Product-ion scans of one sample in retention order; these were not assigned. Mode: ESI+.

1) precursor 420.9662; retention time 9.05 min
mass_to_charge = [70.0661, 341.0098, 341.0487, 393.4531];
y = [11, 100, 11, 9];

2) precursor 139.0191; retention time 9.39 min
mass_to_charge = [56.9657, 67.9938, 76.9991, 79.0220, 86.0043, 95.0095, 97.9959, 98.0973, 107.0006, 110.9968, 111.0924, 116.0058, 120.0019, 125.0111];
y = [40, 3, 12, 17, 16, 4, 11, 2, 79, 4, 2, 100, 6, 4];

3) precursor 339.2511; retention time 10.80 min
mass_to_charge = [70.0658, 80.9488, 110.0712, 120.0811, 145.1436, 147.0447, 154.1335, 177.0552, 231.2753, 255.1018, 303.1550, 339.2511];
y = [4, 4, 4, 4, 3, 10, 4, 7, 4, 10, 10, 100];

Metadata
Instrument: Q Exactive
Study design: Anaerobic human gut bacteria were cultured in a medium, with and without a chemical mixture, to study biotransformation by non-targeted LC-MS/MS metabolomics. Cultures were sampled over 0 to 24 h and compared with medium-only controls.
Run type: medium control
Time: 18 h
Method: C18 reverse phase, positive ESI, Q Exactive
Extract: methanol-water 1:1
Treatment: chemical mixture added
Study: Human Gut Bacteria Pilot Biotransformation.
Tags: biotransformation, hamburger
